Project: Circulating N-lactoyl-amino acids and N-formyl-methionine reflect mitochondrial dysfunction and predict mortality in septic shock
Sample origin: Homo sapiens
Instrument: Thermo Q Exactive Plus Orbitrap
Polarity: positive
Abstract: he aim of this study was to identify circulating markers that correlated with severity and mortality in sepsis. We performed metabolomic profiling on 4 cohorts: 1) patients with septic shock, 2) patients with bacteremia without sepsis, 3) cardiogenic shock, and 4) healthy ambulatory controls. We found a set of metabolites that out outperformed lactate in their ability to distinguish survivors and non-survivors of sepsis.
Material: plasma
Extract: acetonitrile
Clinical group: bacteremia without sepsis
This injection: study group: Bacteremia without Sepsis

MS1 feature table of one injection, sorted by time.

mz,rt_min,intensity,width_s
204.030,5.03,1.1e6,6
197.090,5.03,6.0e5,5
95.060,5.03,5.2e5,12
208.094,5.03,4.0e5,5
585.215,5.03,2.3e5,5
115.392,5.03,2.0e5,7
202.069,5.03,1.0e5,9
347.095,5.03,9.2e4,5
233.063,5.05,1.5e6,7
199.069,5.05,1.3e6,5
443.166,5.05,9.1e5,8
84.081,5.05,7.0e5,8
158.092,5.05,6.7e5,6
433.237,5.05,4.6e5,7
157.097,5.05,4.5e5,7
162.113,5.05,4.1e5,8
288.155,5.05,3.9e5,3
359.124,5.05,3.7e5,8
231.134,5.05,3.2e5,5
227.064,5.05,2.9e5,6
591.223,5.05,2.9e5,5
142.086,5.05,2.8e5,20
230.102,5.05,2.4e5,6
503.114,5.05,2.3e5,10
307.065,5.05,2.2e5,7
116.755,5.05,2.1e5,7
430.161,5.05,1.9e5,9
189.087,5.05,1.7e5,10
255.095,5.05,1.6e5,5
174.033,5.05,1.6e5,8
359.135,5.05,1.5e5,9
374.035,5.05,1.4e5,14
635.249,5.05,1.4e5,8
230.133,5.05,1.1e5,5
289.072,5.05,8.5e4,5
481.132,5.07,1.4e6,16
160.108,5.07,7.8e5,6
395.156,5.07,5.9e5,10
102.055,5.07,4.9e5,6
478.089,5.07,4.9e5,8
230.114,5.07,4.8e5,6
311.049,5.07,4.6e5,3
418.132,5.07,3.9e5,8
372.047,5.07,3.9e5,7
177.087,5.07,3.1e5,6
98.060,5.07,1.7e5,8
318.181,5.07,1.5e5,14
221.042,5.07,9.5e4,5
136.076,5.09,1.1e6,13
165.055,5.09,9.0e5,13
525.215,5.09,7.2e5,5
567.277,5.09,6.5e5,5
643.379,5.09,5.9e5,6
294.155,5.09,5.3e5,7
288.084,5.09,4.3e5,6
86.060,5.09,3.5e5,7
264.570,5.09,3.1e5,5
390.105,5.09,2.8e5,15
187.071,5.09,2.4e5,6
645.348,5.09,2.4e5,9
643.333,5.09,2.3e5,10
396.150,5.09,2.2e5,7
160.060,5.09,2.0e5,14
100.076,5.09,1.9e5,35
266.102,5.09,1.9e5,6
221.025,5.09,1.9e5,17
219.048,5.09,1.6e5,6
217.118,5.09,1.4e5,13
170.078,5.09,1.2e5,7
233.113,5.11,1.3e6,6
225.047,5.11,8.5e5,14
203.063,5.11,8.0e5,12
118.123,5.11,6.2e5,10
147.076,5.11,4.7e5,17
116.029,5.11,4.2e5,9
123.044,5.11,3.1e5,12
295.129,5.11,2.8e5,5
261.088,5.11,2.6e5,14
114.055,5.11,2.4e5,23
254.139,5.11,2.3e5,6
300.175,5.11,2.2e5,6
438.096,5.11,2.0e5,9
187.108,5.11,2.0e5,7
133.032,5.11,1.8e5,10
246.108,5.11,1.6e5,8
242.068,5.11,1.6e5,15
185.103,5.11,1.4e5,8
147.113,5.11,1.4e5,20
207.098,5.11,1.3e5,6
224.095,5.11,1.3e5,20
414.300,5.11,1.2e5,5
483.128,5.11,1.1e5,13
95.049,5.11,9.7e4,14
625.323,5.11,8.3e4,35
198.088,5.13,1.4e6,5
476.234,5.13,1.0e6,5
391.101,5.13,8.9e5,16
142.063,5.13,6.6e5,5
240.095,5.13,6.1e5,5
509.163,5.13,5.8e5,5
243.095,5.13,5.8e5,5
385.233,5.13,4.9e5,6
150.077,5.13,4.7e5,6
221.063,5.13,4.5e5,15
179.043,5.13,4.1e5,10
143.070,5.13,3.2e5,5
504.207,5.13,3.2e5,5
209.081,5.13,2.9e5,14
670.316,5.13,2.6e5,5
220.118,5.13,2.3e5,6
145.108,5.13,2.2e5,10
145.065,5.13,2.2e5,5
227.083,5.13,2.1e5,15
236.095,5.13,1.9e5,6
201.087,5.13,1.8e5,7
501.198,5.13,1.6e5,14
203.072,5.13,1.3e5,12
456.106,5.13,1.3e5,10
207.066,5.13,1.2e5,13
158.081,5.13,1.1e5,12
241.129,5.13,1.1e5,5
208.971,5.13,9.0e4,9
89.035,5.13,8.5e4,8
204.640,5.13,6.7e4,10
111.055,5.15,1.3e6,6
132.102,5.15,1.0e6,15
221.113,5.15,7.1e5,6
87.044,5.15,6.7e5,6
186.076,5.15,5.7e5,6
150.058,5.15,5.7e5,10
120.081,5.15,5.3e5,12
174.087,5.15,5.0e5,20
80.948,5.15,3.9e5,10
115.050,5.15,3.8e5,6
454.601,5.15,3.7e5,6
331.128,5.15,3.5e5,7
144.066,5.15,3.5e5,13
203.066,5.15,3.3e5,10
133.061,5.15,3.3e5,6
126.055,5.15,3.2e5,8
481.190,5.15,3.1e5,5
224.113,5.15,3.0e5,19
165.074,5.15,2.7e5,5
101.006,5.15,2.5e5,6
203.102,5.15,2.4e5,12
148.047,5.15,2.3e5,6
84.044,5.15,2.2e5,37
205.097,5.15,2.0e5,13
529.141,5.15,1.6e5,10
82.945,5.15,1.6e5,10
166.058,5.15,1.0e5,12
133.097,5.15,9.4e4,13
145.050,5.16,1.4e6,9
163.060,5.16,9.6e5,9
151.070,5.16,6.2e5,8
123.055,5.16,5.3e5,6
102.045,5.16,4.3e5,8
481.218,5.16,3.9e5,9
238.074,5.16,3.4e5,7
169.080,5.16,3.4e5,8
203.114,5.16,2.8e5,10
586.358,5.16,2.7e5,5
403.142,5.16,2.6e5,17
392.166,5.16,1.7e5,8
158.058,5.16,1.6e5,15
175.071,5.16,1.6e5,7
386.146,5.16,1.6e5,9
210.073,5.16,1.2e5,13
194.048,5.16,9.9e4,13
98.071,5.16,7.4e4,16
203.083,5.16,7.2e4,9
269.074,5.18,1.4e6,6
370.064,5.18,1.3e6,5
89.042,5.18,8.3e5,10
317.056,5.18,7.3e5,12
97.028,5.18,6.8e5,9
127.039,5.18,5.7e5,10
168.096,5.18,4.1e5,12
130.050,5.18,3.8e5,20
248.090,5.18,3.7e5,6
517.063,5.18,3.5e5,5
164.071,5.18,3.4e5,9
357.279,5.18,3.3e5,5
365.105,5.18,3.0e5,5
109.029,5.18,2.4e5,9
305.186,5.18,2.2e5,12
591.315,5.18,2.2e5,8
334.093,5.18,1.9e5,6
169.061,5.18,1.4e5,16
246.145,5.18,1.3e5,7
549.034,5.18,1.3e5,5
203.152,5.18,1.2e5,9
201.044,5.18,1.1e5,31
96.044,5.18,1.0e5,10
408.179,5.18,8.2e4,13
254.088,5.20,1.0e6,5
162.076,5.20,1.0e6,15
436.036,5.20,8.1e5,6
458.202,5.20,6.5e5,5
463.157,5.20,5.1e5,5
245.150,5.20,3.2e5,22
589.298,5.20,2.8e5,5
557.049,5.20,2.5e5,6
432.207,5.20,2.5e5,5
239.106,5.20,2.4e5,10
218.139,5.20,2.3e5,5
479.203,5.20,2.2e5,6
339.038,5.20,2.2e5,8
246.170,5.20,2.1e5,5
216.098,5.20,2.0e5,3
273.108,5.20,1.9e5,5
198.076,5.20,1.8e5,12
144.982,5.20,1.7e5,17
235.072,5.20,1.7e5,13
133.059,5.20,1.7e5,8
390.138,5.20,1.6e5,14
291.119,5.20,1.5e5,5
337.142,5.20,1.4e5,17
209.092,5.20,1.4e5,13
99.044,5.20,1.4e5,13
409.112,5.20,1.2e5,6
431.221,5.20,1.1e5,5
146.980,5.20,1.1e5,6
150.086,5.20,9.8e4,12
305.134,5.20,9.8e4,9
541.083,5.20,8.8e4,10
418.156,5.20,8.7e4,14
470.265,5.20,7.5e4,6
277.089,5.22,1.3e6,5
369.129,5.22,1.3e6,5
402.054,5.22,1.1e6,9
397.122,5.22,1.0e6,14
132.066,5.22,7.3e5,6
80.050,5.22,5.7e5,21
498.086,5.22,3.1e5,7
104.074,5.22,3.1e5,3
197.053,5.22,2.6e5,13
396.126,5.22,2.5e5,14
188.092,5.22,2.5e5,9
285.116,5.22,2.2e5,5
74.060,5.22,2.1e5,17
105.068,5.22,1.8e5,5
253.080,5.22,1.3e5,12
214.119,5.22,1.2e5,10
347.095,5.22,1.2e5,7
415.132,5.22,1.2e5,6
404.049,5.22,1.1e5,7
258.119,5.22,1.1e5,6
232.118,5.22,9.8e4,7
82.053,5.22,8.8e4,24
195.113,5.22,8.8e4,8
195.121,5.22,8.4e4,14
145.061,5.22,7.3e4,12
230.096,5.24,1.2e6,5
366.116,5.24,7.6e5,4
164.092,5.24,7.0e5,7
343.064,5.24,5.0e5,5
190.107,5.24,4.8e5,8
283.140,5.24,4.2e5,5
289.089,5.24,3.3e5,5
307.026,5.24,2.7e5,6
254.100,5.24,2.6e5,5
208.118,5.24,2.2e5,5
85.040,5.24,2.2e5,77
202.069,5.24,2.1e5,6
175.119,5.24,1.4e5,19
386.124,5.24,1.2e5,16
313.047,5.24,1.1e5,7
136.062,5.24,7.5e4,6
196.097,5.24,6.1e4,7
302.121,5.26,1.4e6,5
413.142,5.26,1.2e6,5
240.062,5.26,1.2e6,5
205.118,5.26,1.1e6,7
128.071,5.26,1.0e6,6
350.154,5.26,9.1e5,5
127.050,5.26,9.0e5,6
636.344,5.26,7.5e5,5
308.141,5.26,6.8e5,5
202.082,5.26,5.7e5,5
471.260,5.26,4.2e5,7
246.091,5.26,3.6e5,4
191.103,5.26,3.0e5,6
271.092,5.26,2.8e5,5
112.051,5.26,2.7e5,6
81.045,5.26,2.2e5,15
227.139,5.26,1.7e5,9
249.085,5.26,1.6e5,15
139.050,5.26,1.3e5,15
265.105,5.26,1.1e5,5
189.123,5.26,9.5e4,5
72.044,5.26,8.3e4,14
191.018,5.28,6.6e5,6
334.140,5.28,5.5e5,5
208.100,5.28,4.3e5,6
302.142,5.28,4.1e5,4
156.077,5.28,3.5e5,19
245.161,5.28,3.5e5,7
285.156,5.28,3.3e5,4
110.071,5.28,2.7e5,7
176.092,5.28,2.2e5,6
262.129,5.28,1.9e5,4
75.055,5.28,1.8e5,13
258.109,5.28,1.5e5,5
182.092,5.28,1.4e5,6
270.121,5.28,1.4e5,4
170.092,5.28,1.1e5,19
117.068,5.28,7.5e4,6
170.081,5.28,6.4e4,6
113.071,5.28,6.3e4,8
199.108,5.28,6.0e4,6
102.055,5.30,6.3e5,6
337.064,5.30,4.1e5,5
210.062,5.30,3.3e5,5
267.120,5.30,2.6e5,8
217.068,5.30,2.4e5,5
227.103,5.30,1.7e5,14
227.128,5.30,1.6e5,7
213.123,5.30,1.5e5,6
193.064,5.30,1.3e5,6
503.278,5.30,1.2e5,7
206.103,5.30,1.2e5,15
172.097,5.30,9.1e4,8
76.076,5.30,7.1e4,7
233.063,5.32,1.1e6,7
114.091,5.32,1.0e6,11
346.222,5.32,9.1e5,5
120.066,5.32,8.5e5,7
267.109,5.32,7.8e5,5
74.096,5.32,5.1e5,29
388.074,5.32,2.8e5,6
252.143,5.32,2.5e5,6
228.098,5.32,2.4e5,5
432.064,5.32,1.9e5,6
126.011,5.32,1.5e5,4
194.102,5.32,1.2e5,17
487.256,5.32,1.1e5,5
226.155,5.32,1.0e5,5
178.107,5.32,8.5e4,6
212.092,5.32,5.0e4,7
125.004,5.34,1.1e6,6
161.092,5.34,9.6e5,5
167.027,5.34,7.7e5,5
344.207,5.34,7.5e5,5
215.139,5.34,6.6e5,20
194.118,5.34,6.1e5,24
175.144,5.34,5.0e5,6
119.073,5.34,3.9e5,5
553.247,5.34,3.7e5,5
93.065,5.34,3.4e5,5
161.128,5.34,3.1e5,21
469.245,5.34,3.0e5,6
117.066,5.34,2.5e5,6
173.056,5.34,2.4e5,5
140.016,5.34,2.3e5,5
205.086,5.34,5.8e4,7
135.081,5.34,5.4e4,9
273.108,5.36,1.3e6,5
559.045,5.36,1.2e6,5
230.186,5.36,1.2e6,6
596.008,5.36,1.1e6,4
711.277,5.36,6.6e5,5
159.076,5.36,4.9e5,5
407.221,5.36,4.4e5,5
131.082,5.36,3.7e5,5
356.142,5.36,2.1e5,5
104.992,5.36,7.8e4,7
225.047,5.38,9.9e5,6
630.965,5.38,9.6e5,5
569.221,5.38,8.2e5,4
375.098,5.38,2.7e5,5
203.139,5.38,2.0e5,6
218.043,5.38,1.7e5,5
279.048,5.38,1.4e5,13
192.102,5.38,1.2e5,8
481.168,5.40,1.3e6,5
198.053,5.40,9.3e5,5
204.042,5.40,5.7e5,4
282.903,5.40,3.9e5,6
162.899,5.40,1.9e5,6
176.128,5.40,1.8e5,7
78.956,5.40,1.8e5,5
655.057,5.42,1.4e6,5
519.124,5.42,1.0e6,5
460.239,5.42,9.8e5,6
267.111,5.42,7.7e5,16
244.947,5.42,6.9e5,8
158.021,5.42,2.6e5,5
263.002,5.42,2.6e5,7
268.142,5.42,1.9e5,6
242.079,5.42,1.3e5,5
158.040,5.42,1.2e5,5
246.946,5.42,1.1e5,7
256.982,5.44,5.2e5,7
182.058,5.44,4.2e5,6
166.951,5.44,3.9e5,10
136.993,5.44,3.2e5,16
510.741,5.44,1.5e5,7
232.074,5.44,1.5e5,13
94.926,5.44,1.5e5,19
